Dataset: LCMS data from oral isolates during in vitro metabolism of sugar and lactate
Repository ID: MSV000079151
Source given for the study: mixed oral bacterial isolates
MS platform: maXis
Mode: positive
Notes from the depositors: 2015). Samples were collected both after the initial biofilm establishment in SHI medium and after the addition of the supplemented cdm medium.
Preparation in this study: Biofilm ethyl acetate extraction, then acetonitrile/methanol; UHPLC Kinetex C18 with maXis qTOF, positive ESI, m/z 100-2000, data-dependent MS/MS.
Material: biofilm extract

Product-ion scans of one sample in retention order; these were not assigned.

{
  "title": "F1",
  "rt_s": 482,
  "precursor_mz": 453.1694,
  "peaks": [[155.9532,9],[182.0439,10],[211.0873,9],[228.9883,11],[236.0517,8],[237.9157,11],[240.8656,9],[265.2617,8],[280.0323,9],[281.0347,9],[298.0352,16],[300.0383,7],[318.8581,9],[341.1985,7],[341.9636,7],[342.2397,7],[361.3649,7],[365.9609,8],[368.2565,11],[369.2386,7],[389.2352,7],[390.8743,7],[398.6521,9],[411.2390,8],[413.3160,11],[427.9895,8],[451.1029,8],[453.1667,100]]
}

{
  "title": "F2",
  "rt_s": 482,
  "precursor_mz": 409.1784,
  "peaks": [[137.0006,10],[169.9690,23],[170.9693,10],[171.9758,10],[179.9650,13],[194.0043,23],[196.0052,10],[210.1226,11],[212.0171,23],[214.0168,16],[222.0144,25],[223.9836,11],[236.0517,14],[238.0487,31],[248.9067,10],[251.1189,10],[254.0625,48],[255.0648,17],[285.0024,11],[313.1376,11],[317.1688,10],[342.0887,10],[347.9071,10],[363.9991,13],[378.2260,11],[388.2621,10],[403.9105,9],[409.1790,100]]
}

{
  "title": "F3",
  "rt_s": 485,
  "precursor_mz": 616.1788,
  "peaks": [[168.1034,10],[302.0353,10],[316.9706,8],[348.0261,9],[352.9255,11],[356.1782,11],[389.9465,8],[406.9202,8],[457.9939,9],[480.9544,9],[481.1726,8],[482.1117,10],[489.8597,10],[499.1485,9],[527.8329,9],[528.7249,9],[529.0178,10],[533.0031,9],[541.0324,8],[555.1793,13],[557.1647,60],[558.1616,22],[559.1600,13],[559.8392,9],[566.8823,11],[613.3282,8],[614.1727,12],[616.1736,100]]
}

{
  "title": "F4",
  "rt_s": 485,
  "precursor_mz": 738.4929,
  "peaks": [[226.9482,7],[313.1730,9],[322.9869,9],[324.2937,9],[368.4171,8],[382.2273,11],[401.0759,8],[401.1317,8],[412.0387,9],[413.0008,8],[437.1414,10],[437.1938,100],[438.1984,28],[439.2068,15],[445.8476,8],[460.0746,9],[500.9023,8],[509.0597,9],[513.0052,12],[542.1903,7],[566.9770,9],[572.1418,8],[594.9896,8],[614.1713,8],[636.4509,8],[640.4890,9],[644.0032,23],[651.8513,14]]
}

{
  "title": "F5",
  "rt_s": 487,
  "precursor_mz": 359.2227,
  "peaks": [[119.9597,11],[133.1006,11],[141.8999,9],[175.9125,7],[176.9381,8],[177.1288,9],[179.0676,9],[186.9230,7],[196.9725,12],[204.0853,9],[207.0244,7],[212.9362,9],[235.1550,9],[247.9940,12],[260.8816,9],[278.0637,9],[285.9307,11],[297.0650,10],[319.0858,9],[321.2046,7],[327.1492,8],[333.6679,12],[336.0424,12],[337.0720,9],[339.1909,9],[341.1142,10],[357.2000,9],[359.2190,100]]
}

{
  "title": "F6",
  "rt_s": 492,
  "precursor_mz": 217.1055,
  "peaks": [[93.0676,7],[120.0229,8],[134.9993,10],[159.9075,9],[164.0971,8],[174.1274,10],[177.0070,8],[177.9748,6],[183.0524,8],[195.0444,10],[195.1473,19],[199.0701,4],[199.1066,8],[200.1133,9],[209.0251,9],[214.2568,5],[217.1030,100]]
}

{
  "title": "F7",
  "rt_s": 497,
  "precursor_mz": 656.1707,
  "peaks": [[117.9973,5],[135.0040,7],[210.9400,5],[243.9831,8],[248.1288,5],[295.9684,7],[316.9281,6],[337.1159,5],[444.8859,5],[463.8304,5],[469.8936,5],[490.4855,5],[496.9994,8],[528.1257,5],[543.1332,5],[545.1649,5],[556.2147,5],[557.1606,41],[558.1636,15],[567.3895,5],[573.6881,6],[590.0194,7],[595.1596,5],[614.1818,9],[615.1760,6],[616.1750,100],[617.1750,47],[618.1849,6]]
}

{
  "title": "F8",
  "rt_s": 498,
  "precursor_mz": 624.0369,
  "peaks": [[393.9710,5],[413.9784,5],[457.9852,4],[477.9868,5],[540.0029,11],[558.0126,7],[622.0281,100],[624.0306,5]]
}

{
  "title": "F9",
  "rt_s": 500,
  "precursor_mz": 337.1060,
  "peaks": [[98.9720,4],[161.1304,5],[179.1342,5],[189.1335,5],[189.9500,4],[198.0857,3],[207.0559,4],[209.9584,4],[211.0036,4],[218.0987,3],[223.0644,6],[229.1120,4],[237.8729,4],[245.9610,5],[248.0536,6],[261.1838,4],[265.1355,4],[270.1364,4],[271.0923,5],[285.9442,4],[288.1460,3],[301.9109,5],[303.9337,4],[314.9895,6],[317.9528,3],[320.9835,4],[325.9444,5],[337.1052,100]]
}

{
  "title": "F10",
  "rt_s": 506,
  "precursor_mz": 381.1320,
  "peaks": [[107.0851,10],[133.9699,9],[149.0136,11],[159.1181,10],[179.9155,14],[230.9169,9],[271.9449,9],[295.1984,9],[314.9046,15],[317.1689,9],[320.8229,8],[329.8508,10],[336.2868,9],[337.9969,11],[339.1358,13],[339.1847,11],[341.2086,13],[343.1314,12],[349.0106,10],[349.1072,10],[357.9569,11],[360.2461,10],[361.0284,8],[361.2402,12],[378.2571,8],[379.2061,9],[379.3185,10],[381.1311,100]]
}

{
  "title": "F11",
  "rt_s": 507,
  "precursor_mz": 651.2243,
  "peaks": [[149.0209,10],[172.1189,7],[174.0380,8],[209.0423,9],[247.0202,8],[262.1173,8],[281.1652,10],[285.8801,9],[289.9696,8],[337.1023,100],[337.2619,8],[338.1070,15],[339.1944,20],[395.1591,9],[432.0423,8],[437.1163,8],[475.3535,8],[496.8749,7],[515.9890,8],[524.1219,9],[524.6734,9],[563.1307,7],[578.5507,7],[608.7725,7],[621.8298,7],[632.4154,9],[642.1368,9],[649.4703,7]]
}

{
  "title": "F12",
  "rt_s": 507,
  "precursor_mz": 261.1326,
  "peaks": [[109.1004,11],[113.0922,6],[130.8873,5],[137.0978,14],[157.0987,8],[172.1294,8],[179.9662,11],[182.9958,9],[189.1226,10],[200.0091,12],[201.0744,8],[206.1062,9],[212.9769,11],[219.1699,8],[221.1543,5],[222.1808,9],[223.1922,11],[227.1311,7],[231.2497,8],[246.1140,7],[254.9592,9],[259.1551,6],[261.1288,100]]
}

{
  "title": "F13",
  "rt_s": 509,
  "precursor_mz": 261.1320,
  "peaks": [[102.9896,16],[107.0501,12],[123.0219,11],[136.0721,10],[143.0829,12],[144.9267,10],[147.1127,17],[176.1184,11],[180.0650,13],[180.9513,13],[182.0682,16],[186.9639,11],[189.0569,10],[200.2062,15],[201.1676,9],[203.1427,11],[217.0595,13],[219.1021,9],[221.1443,17],[227.0981,11],[233.0084,11],[238.1216,14],[238.1585,19],[242.1091,12],[246.0766,11],[259.1678,24],[259.2384,11],[261.1294,100]]
}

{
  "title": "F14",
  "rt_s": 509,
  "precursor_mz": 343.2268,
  "peaks": [[163.0662,12],[174.9504,12],[183.0416,9],[184.2336,8],[209.1172,9],[213.1483,9],[227.9026,10],[229.1000,8],[230.0820,24],[259.0718,12],[261.0970,11],[262.9365,12],[263.9734,14],[268.9503,13],[277.9576,10],[287.1873,12],[291.1265,10],[302.1772,11],[317.1371,9],[317.9244,14],[320.0287,14],[323.1271,10],[326.3047,10],[327.2968,13],[341.2120,34],[341.2686,11],[341.3753,9],[343.2249,100]]
}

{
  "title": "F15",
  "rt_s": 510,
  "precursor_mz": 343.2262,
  "peaks": [[143.9938,12],[154.9385,11],[158.9250,9],[192.9378,11],[212.0108,13],[229.0909,9],[230.0740,9],[238.0449,12],[257.2587,12],[259.0462,8],[267.0932,11],[273.8749,9],[276.9001,10],[277.9642,9],[284.2909,13],[288.1899,13],[303.0774,9],[313.2048,7],[317.1691,10],[318.8762,7],[319.1179,10],[326.3074,6],[327.0197,5],[329.7931,10],[341.2107,29],[341.2650,9],[341.3680,8],[343.2236,100]]
}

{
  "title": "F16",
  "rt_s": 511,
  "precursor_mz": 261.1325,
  "peaks": [[113.0393,13],[143.9938,8],[157.9029,9],[161.9828,8],[162.9722,8],[176.9328,7],[181.9876,6],[189.0186,6],[203.1412,12],[211.0267,12],[214.1664,8],[218.9313,9],[219.1463,12],[221.1543,9],[227.8846,7],[227.9206,11],[237.0142,9],[237.0909,9],[240.1929,5],[259.0493,10],[259.1717,20],[261.1310,100]]
}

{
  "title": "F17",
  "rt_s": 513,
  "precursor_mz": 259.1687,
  "peaks": [[125.9864,27],[130.0281,22],[131.0855,34],[133.0593,22],[149.0355,24],[158.9299,25],[159.1382,30],[166.9854,25],[172.9423,19],[174.1562,31],[174.9266,23],[180.9099,19],[185.9990,21],[187.0754,21],[190.9635,32],[201.0066,31],[201.1252,21],[202.8874,15],[228.9884,12],[244.1328,14],[248.1695,16],[257.2458,20],[259.1652,100]]
}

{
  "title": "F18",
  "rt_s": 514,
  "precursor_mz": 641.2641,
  "peaks": [[159.1156,42],[178.0278,43],[222.1438,49],[260.9297,47],[277.9077,40],[290.9465,59],[325.1615,58],[327.2283,51],[337.2839,38],[369.1317,53],[393.1520,52],[420.1456,41],[423.1738,49],[430.1870,47],[431.1824,39],[449.1102,41],[467.7646,56],[475.0281,56],[485.9954,46],[504.1278,45],[516.9886,41],[525.8730,49],[548.3618,50],[574.7752,43],[581.2154,53],[639.3309,46],[639.7034,42],[641.2546,100]]
}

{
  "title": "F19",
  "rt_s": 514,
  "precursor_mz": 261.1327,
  "peaks": [[122.9535,5],[124.9565,4],[127.8901,8],[135.1150,6],[138.9472,5],[146.9969,5],[149.0064,4],[158.1131,7],[158.9278,8],[160.9839,10],[168.9198,5],[189.1089,5],[196.1327,7],[201.1196,5],[203.1256,5],[214.9273,8],[218.1105,4],[220.9383,7],[221.1365,5],[227.9597,5],[230.1163,5],[236.9224,5],[239.8600,7],[247.7496,10],[251.1065,6],[259.1615,7],[259.2897,5],[261.1294,100]]
}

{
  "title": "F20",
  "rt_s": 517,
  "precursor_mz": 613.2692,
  "peaks": [[185.0558,17],[202.0210,23],[258.8445,15],[280.1286,14],[318.9190,21],[338.1253,21],[339.0298,14],[341.1953,16],[347.8444,14],[356.8924,20],[371.0425,17],[394.9538,20],[415.9669,17],[458.9743,17],[470.5152,21],[474.9591,17],[480.8893,14],[494.6022,22],[498.1340,15],[507.1758,19],[517.9896,19],[523.4757,15],[524.8745,19],[557.1669,100],[558.0140,17],[558.1633,43],[566.2668,19],[581.2326,18]]
}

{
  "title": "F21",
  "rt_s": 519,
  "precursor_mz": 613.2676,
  "peaks": [[191.9385,14],[194.0009,15],[198.9833,14],[267.9951,13],[304.9584,15],[331.1972,13],[342.8554,11],[348.9701,11],[361.2407,13],[416.8524,11],[420.9664,15],[421.3667,15],[447.9348,11],[479.9036,14],[485.3688,14],[498.1512,12],[498.1884,16],[503.4405,13],[529.9938,11],[542.1450,11],[555.1670,29],[557.1633,100],[558.1713,43],[561.4231,12],[571.2886,18],[573.0500,15],[580.9282,14],[602.8413,16]]
}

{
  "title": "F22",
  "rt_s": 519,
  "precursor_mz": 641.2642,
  "peaks": [[232.1345,69],[270.9747,57],[299.1442,54],[328.2050,66],[339.1949,65],[344.1754,51],[355.1277,70],[372.0247,59],[386.1812,100],[388.9179,53],[404.1912,64],[406.3065,64],[418.8702,54],[420.0400,65],[430.1916,56],[453.1602,61],[453.3594,65],[481.1862,55],[542.0148,76],[550.8398,59],[562.5366,57],[573.9365,63],[580.4583,61],[581.2545,51],[600.1227,53],[610.8866,57],[613.2769,74],[625.0905,54]]
}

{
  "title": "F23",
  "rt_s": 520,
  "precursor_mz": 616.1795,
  "peaks": [[120.0775,6],[177.1262,8],[240.8505,7],[265.9821,8],[312.2230,13],[314.9755,8],[320.9551,8],[323.1552,7],[351.9468,9],[366.8833,7],[372.3509,7],[396.1650,8],[419.0574,8],[474.3954,8],[477.9870,6],[494.3455,7],[498.1482,27],[539.4045,9],[550.0319,6],[556.3041,6],[557.1633,88],[558.1716,33],[559.1693,7],[560.1601,6],[561.0457,7],[564.1754,9],[573.4500,7],[616.1749,100]]
}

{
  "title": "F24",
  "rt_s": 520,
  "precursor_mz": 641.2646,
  "peaks": [[267.1551,62],[305.7512,72],[327.2141,69],[341.0997,73],[341.2137,60],[356.0244,96],[366.3117,62],[369.1588,50],[388.1293,77],[393.2904,53],[404.2070,76],[405.7730,51],[419.1674,56],[430.1543,72],[451.9196,49],[467.8253,56],[485.8203,76],[490.9794,82],[500.0033,49],[502.9090,59],[505.2235,58],[515.1580,60],[558.9500,100],[607.0066,68],[615.1387,74],[621.0217,51],[622.0239,60],[625.2394,92]]
}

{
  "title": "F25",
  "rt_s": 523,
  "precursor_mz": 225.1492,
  "peaks": [[101.9481,6],[105.9370,8],[109.0631,9],[109.9378,8],[126.9624,6],[137.0536,8],[140.0464,19],[140.9934,8],[141.0525,9],[142.9759,6],[143.9556,7],[145.9299,9],[178.9985,5],[182.9771,12],[188.9530,4],[191.9908,9],[195.0695,7],[198.1391,7],[199.1152,6],[204.0913,11],[205.9921,8],[208.1428,9],[223.0229,7],[225.1484,100]]
}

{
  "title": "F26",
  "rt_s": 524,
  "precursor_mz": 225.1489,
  "peaks": [[91.0569,12],[105.0723,12],[122.0702,17],[133.0617,7],[136.9208,12],[137.0559,13],[141.0336,14],[142.9379,17],[143.0711,8],[145.9252,12],[153.0665,11],[155.9733,11],[160.9865,11],[163.9417,15],[167.1373,13],[174.1091,12],[178.9958,10],[181.1537,11],[186.0399,5],[199.9951,22],[207.1477,14],[210.1287,8],[222.0017,8],[225.1476,100]]
}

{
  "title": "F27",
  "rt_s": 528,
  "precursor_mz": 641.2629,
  "peaks": [[133.0846,56],[182.0495,70],[189.0433,55],[239.1178,73],[255.9008,62],[258.9433,76],[296.1500,59],[302.1912,70],[321.1477,60],[331.2187,69],[342.1112,57],[344.1720,100],[370.1508,91],[371.1498,56],[373.1385,55],[386.1909,60],[430.1816,73],[442.8566,64],[447.0042,74],[487.0229,67],[503.8779,73],[534.0192,67],[547.7797,60],[565.0834,63],[569.3065,56],[572.7687,66],[581.2446,70],[622.0586,60]]
}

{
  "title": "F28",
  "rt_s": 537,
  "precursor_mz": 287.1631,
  "peaks": [[111.0759,5],[115.9589,7],[122.1054,6],[133.0594,5],[146.9584,7],[172.1138,5],[177.0208,7],[185.0992,5],[194.0064,5],[197.1291,5],[201.1197,4],[203.9264,8],[224.9560,5],[226.8824,6],[233.0906,9],[235.0820,5],[235.2010,7],[243.0019,6],[243.2067,5],[245.0538,5],[250.2653,6],[251.1571,5],[270.9320,8],[276.1259,5],[285.1843,6],[285.2448,6],[285.2812,5],[287.1605,100]]
}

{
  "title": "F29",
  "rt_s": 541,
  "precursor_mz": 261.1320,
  "peaks": [[133.9263,11],[151.1275,8],[164.9804,10],[179.9636,9],[181.1590,7],[184.9637,9],[192.9212,12],[198.1418,7],[201.0152,9],[203.1455,7],[203.1767,6],[211.1742,11],[212.8811,9],[237.1185,9],[240.0696,9],[242.9118,10],[259.0911,7],[259.1616,6],[261.1304,100]]
}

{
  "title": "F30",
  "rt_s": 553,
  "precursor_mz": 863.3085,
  "peaks": [[147.0283,12],[226.9483,9],[241.0946,14],[242.2825,80],[243.1446,10],[243.2853,41],[314.9791,9],[465.2289,9],[477.9740,9],[478.0045,19],[492.9438,9],[540.0123,17],[597.3175,11],[622.0302,100],[623.0332,18],[624.0320,10],[645.0204,8],[672.8149,8],[684.2822,9],[729.8563,8],[758.7730,12],[796.1440,10],[805.0298,9],[819.0775,9],[820.9126,8],[832.8906,10],[860.4369,9],[861.2953,8]]
}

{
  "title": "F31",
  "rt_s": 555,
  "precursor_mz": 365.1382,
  "peaks": [[135.1151,3],[147.9927,5],[193.1535,5],[226.9483,4],[226.9783,4],[229.1121,5],[250.9521,4],[251.9335,3],[283.8683,3],[283.9421,4],[287.1639,4],[295.1098,4],[295.8864,4],[323.2196,5],[323.9070,3],[324.1541,4],[325.2049,5],[325.2336,4],[325.9123,5],[332.4079,5],[333.2865,4],[340.8976,3],[349.2675,4],[350.3060,4],[356.7270,5],[363.2026,4],[363.3202,7],[365.1371,100]]
}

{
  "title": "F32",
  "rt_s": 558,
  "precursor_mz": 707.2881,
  "peaks": [[184.0770,11],[282.9869,9],[295.0275,9],[314.2058,9],[343.2052,13],[348.2229,12],[349.1631,13],[364.2864,17],[365.1354,100],[365.2990,11],[366.1373,29],[367.1459,11],[440.9486,10],[477.8866,9],[496.4234,9],[569.9568,10],[609.9075,11],[622.0284,10],[626.9371,12],[644.0062,24],[644.9703,9],[645.0126,13],[646.1981,9],[647.1901,9],[662.8369,13],[671.4522,10],[676.4017,16],[682.9756,10]]
}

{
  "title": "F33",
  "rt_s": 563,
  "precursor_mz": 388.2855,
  "peaks": [[128.9987,12],[160.9536,7],[165.9814,7],[174.9530,7],[178.9878,7],[183.0281,11],[223.1387,6],[225.0454,9],[264.0898,11],[264.8990,8],[271.0301,5],[289.1841,8],[290.1731,9],[295.8041,8],[300.2085,8],[318.9508,7],[327.2347,10],[334.9379,10],[340.9268,8],[345.1099,8],[348.9512,8],[357.9194,9],[358.1002,9],[365.1279,9],[368.3293,6],[385.7958,7],[386.2864,12],[388.2824,100]]
}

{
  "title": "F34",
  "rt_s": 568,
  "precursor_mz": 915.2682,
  "peaks": [[124.0816,9],[135.0017,9],[249.1394,8],[294.2394,100],[295.2426,34],[296.2527,7],[297.1774,11],[382.9087,10],[394.3291,7],[498.0293,9],[579.7916,9],[599.3961,9],[611.1175,10],[644.0150,15],[645.0176,14],[697.2539,9],[734.0937,10],[744.9720,8],[754.5138,7],[764.6776,8],[768.1486,7],[782.8073,9],[799.8937,9],[813.7491,9],[837.9812,8],[840.0219,8],[845.7478,8],[893.3438,8]]
}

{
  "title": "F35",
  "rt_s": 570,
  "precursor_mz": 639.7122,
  "peaks": [[190.1202,77],[196.1104,65],[208.1629,68],[209.1201,69],[257.8177,60],[284.9154,55],[289.1875,75],[303.2334,53],[311.1935,62],[317.1798,61],[321.2511,58],[330.0607,54],[332.2300,61],[341.2099,56],[353.9208,70],[358.2095,60],[364.7022,53],[366.2317,62],[377.7389,72],[384.8739,56],[473.7660,53],[501.5085,56],[528.8972,69],[603.4666,54],[628.6478,75],[637.7271,99],[638.0488,54],[639.7104,100]]
}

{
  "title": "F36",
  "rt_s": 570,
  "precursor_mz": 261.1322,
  "peaks": [[138.9449,8],[160.9889,9],[161.1354,7],[163.9289,8],[170.9642,6],[171.9910,5],[185.9584,6],[198.9607,6],[203.1767,8],[204.1310,5],[207.9819,8],[210.0911,9],[213.9830,4],[214.9127,7],[216.9716,11],[217.0797,6],[224.9350,7],[237.0572,9],[240.2022,5],[240.9987,5],[246.1453,7],[250.0732,6],[258.8444,4],[259.2416,6],[259.2768,7],[261.1291,100]]
}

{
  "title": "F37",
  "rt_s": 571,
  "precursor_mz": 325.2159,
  "peaks": [[103.9451,11],[135.1196,12],[157.1012,10],[168.8888,10],[224.0196,14],[224.9380,11],[229.1060,10],[233.0631,13],[236.9622,9],[249.2556,13],[266.2482,12],[267.2591,10],[277.0923,7],[277.2414,11],[279.1135,12],[281.1220,10],[283.1745,6],[285.1438,11],[285.2725,28],[287.2380,8],[292.2959,11],[297.1954,18],[302.0320,8],[308.1430,12],[310.3070,11],[311.9522,16],[323.1943,13],[325.2139,100]]
}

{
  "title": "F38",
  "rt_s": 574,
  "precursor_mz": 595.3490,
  "peaks": [[124.0839,21],[144.0787,19],[155.0997,23],[168.1062,22],[177.1131,24],[199.1180,19],[221.1345,24],[243.1416,21],[259.9697,20],[265.1577,21],[287.1640,23],[291.2490,20],[302.1740,20],[317.1799,20],[333.2212,26],[365.1339,40],[366.1470,24],[369.9279,19],[424.8996,24],[450.2163,21],[484.8121,18],[533.3022,18],[553.3369,24],[553.6318,20],[581.6527,20],[593.3555,20],[593.6807,23],[595.3417,100]]
}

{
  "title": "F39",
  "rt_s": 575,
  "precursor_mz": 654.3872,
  "peaks": [[102.0708,14],[165.0955,14],[177.1096,16],[199.1292,13],[236.9378,13],[287.1707,13],[355.7317,13],[365.1349,48],[366.1420,15],[530.8232,13],[582.1375,13],[592.4538,14],[597.6678,13],[606.4724,13],[610.0129,13],[610.3561,15],[610.6995,16],[616.1661,13],[624.0128,17],[624.6949,19],[625.3789,15],[625.6526,13],[635.2119,13],[636.6824,14],[638.2199,13],[639.3265,14],[640.0413,14],[654.3832,100]]
}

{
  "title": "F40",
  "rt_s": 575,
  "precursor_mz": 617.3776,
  "peaks": [[124.0816,70],[131.0560,42],[133.0864,46],[166.0917,38],[177.1116,62],[188.1122,35],[191.1149,37],[199.1264,36],[210.1187,34],[244.1231,35],[254.1468,35],[265.8101,35],[275.1611,41],[287.1471,32],[309.1746,36],[314.1707,36],[362.2172,33],[365.1353,94],[376.8876,35],[398.9149,41],[406.2262,33],[495.2503,47],[557.1595,62],[575.9921,60],[595.3452,100],[596.0146,40],[614.3459,38],[617.3707,46]]
}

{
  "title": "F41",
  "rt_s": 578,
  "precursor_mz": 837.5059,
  "peaks": [[105.0540,10],[155.0996,18],[289.1876,12],[309.1858,10],[376.1548,11],[416.9050,10],[417.0676,12],[443.3342,10],[493.4343,10],[496.2810,12],[560.3341,11],[581.3214,11],[596.0049,10],[620.1441,10],[639.3717,10],[644.0118,12],[653.6059,10],[723.3276,10],[744.6136,10],[758.0604,10],[772.9550,10],[793.4755,12],[793.9857,10],[813.9365,10],[834.5027,12],[834.9651,12],[835.5107,11],[837.4993,100]]
}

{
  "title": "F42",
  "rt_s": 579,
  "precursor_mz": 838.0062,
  "peaks": [[184.0732,23],[209.1259,16],[221.1455,23],[307.1482,17],[363.0356,18],[366.1403,19],[375.1749,16],[399.1096,16],[404.2950,16],[432.2205,20],[470.0490,18],[495.5718,19],[578.8287,17],[626.1503,19],[644.0147,36],[662.1406,16],[686.7780,16],[701.8333,20],[720.1409,17],[771.4611,20],[771.9647,18],[773.6522,22],[793.4736,16],[833.0109,18],[835.0398,17],[835.5172,24],[836.0436,18],[838.0001,100]]
}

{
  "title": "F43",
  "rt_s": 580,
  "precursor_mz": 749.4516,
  "peaks": [[121.0630,7],[133.0841,19],[188.1004,7],[219.1183,8],[221.1455,10],[227.0772,8],[247.2007,12],[287.1503,7],[288.1900,8],[309.6856,9],[365.1280,10],[404.2830,7],[407.2817,9],[459.2001,8],[521.9649,8],[545.0535,7],[580.6689,7],[646.4514,8],[660.9530,7],[687.4144,7],[691.3491,8],[691.4224,10],[706.9992,8],[727.7393,7],[728.0776,8],[746.9886,7],[747.4456,7],[749.4490,100]]
}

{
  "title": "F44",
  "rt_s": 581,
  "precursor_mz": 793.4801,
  "peaks": [[133.0897,9],[163.0714,7],[219.1229,8],[355.2213,8],[365.1345,10],[380.0945,7],[418.8864,8],[454.3217,10],[472.7843,6],[521.9605,7],[581.1823,8],[619.3713,6],[709.0011,7],[727.1223,6],[730.0607,6],[735.4210,9],[737.4246,7],[749.4133,7],[749.4537,12],[749.9998,6],[753.8854,7],[756.3683,6],[756.8707,7],[783.0469,6],[789.9175,8],[790.9640,13],[791.4937,13],[793.4719,100]]
}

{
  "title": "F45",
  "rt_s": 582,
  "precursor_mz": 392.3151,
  "peaks": [[91.0113,25],[127.0341,18],[159.8899,27],[193.1563,20],[196.1161,17],[211.0240,20],[211.1483,17],[214.9157,18],[229.9262,21],[236.8613,21],[253.1290,25],[254.9244,20],[255.0642,22],[271.9681,20],[274.7123,24],[275.1182,22],[287.9435,20],[308.0768,31],[313.9450,19],[324.8963,17],[348.7581,19],[351.3162,21],[352.9070,23],[353.9434,21],[354.2468,20],[355.2251,26],[390.2710,19],[392.3150,100]]
}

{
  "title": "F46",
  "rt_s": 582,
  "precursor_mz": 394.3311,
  "peaks": [[112.0175,6],[131.0036,6],[143.8864,6],[184.0751,6],[188.0977,7],[198.0887,7],[199.1545,7],[207.0159,5],[218.0048,7],[232.9417,6],[266.9762,6],[301.0920,6],[306.1902,6],[330.9979,7],[332.0415,5],[334.8543,6],[339.8512,6],[348.6503,5],[349.0109,6],[349.9969,5],[355.6978,6],[356.0395,5],[360.1747,8],[369.0173,8],[370.1881,6],[392.1743,10],[392.3138,15],[394.3288,100]]
}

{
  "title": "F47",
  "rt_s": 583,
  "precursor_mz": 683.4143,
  "peaks": [[102.0647,3],[191.1000,3],[193.1148,3],[199.1194,3],[212.1327,3],[221.1346,6],[247.2081,3],[265.1657,5],[315.1981,3],[329.2658,3],[341.2082,7],[343.2276,3],[353.2436,3],[365.1325,19],[365.3753,3],[366.1378,7],[375.7419,3],[441.7141,3],[454.1986,3],[459.1363,3],[463.2821,3],[512.7802,3],[603.2858,3],[640.4003,3],[654.0349,3],[680.4192,3],[681.4317,5],[683.4075,100]]
}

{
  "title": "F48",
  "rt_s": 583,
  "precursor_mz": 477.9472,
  "peaks": [[105.0315,9],[127.0139,9],[138.0292,11],[174.0828,11],[177.1043,12],[192.9406,12],[212.1617,10],[215.9820,10],[219.1317,12],[287.1504,15],[292.1565,11],[298.1673,12],[393.3654,11],[394.3252,20],[407.2055,20],[433.8979,11],[439.1403,10],[448.2758,10],[448.9292,11],[449.2455,11],[454.9921,11],[460.2585,12],[462.2375,12],[467.4896,11],[475.9301,13],[475.9381,10],[476.2676,24],[477.9436,100]]
}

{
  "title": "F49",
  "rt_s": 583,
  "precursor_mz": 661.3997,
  "peaks": [[124.0794,6],[128.9864,6],[133.0895,10],[144.0775,9],[177.1110,13],[199.1264,7],[247.2081,7],[275.2337,7],[287.1673,15],[311.2126,8],[335.2572,9],[363.1495,6],[365.1342,30],[366.1356,10],[404.9316,6],[437.9451,7],[465.2804,6],[521.9650,6],[539.9315,6],[540.1350,6],[540.6023,7],[598.8312,8],[603.8579,7],[617.1574,8],[640.0344,9],[658.4032,6],[658.8812,6],[661.3926,100]]
}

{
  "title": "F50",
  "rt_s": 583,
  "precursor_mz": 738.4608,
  "peaks": [[144.0798,7],[158.9627,8],[177.1236,9],[211.0326,8],[219.1700,8],[273.2266,7],[286.8840,8],[291.2308,12],[298.1742,8],[365.1361,19],[366.1518,7],[392.3214,18],[394.3271,100],[394.9103,7],[395.3298,36],[407.1985,7],[483.7784,7],[543.0390,9],[603.8481,7],[625.0405,7],[641.0637,7],[670.1950,8],[705.4203,27],[705.9207,17],[706.4185,8],[734.8690,12],[735.3937,11],[736.4272,9]]
}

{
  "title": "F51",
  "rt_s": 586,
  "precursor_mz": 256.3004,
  "peaks": [[103.0745,10],[127.9442,5],[128.9863,11],[145.1280,7],[173.0000,10],[173.1545,13],[180.0865,7],[193.0263,11],[194.9444,6],[209.0683,11],[215.0383,6],[226.1216,10],[232.9295,13],[234.1369,13],[240.2115,11],[246.9328,11],[249.9568,9],[256.2987,100]]
}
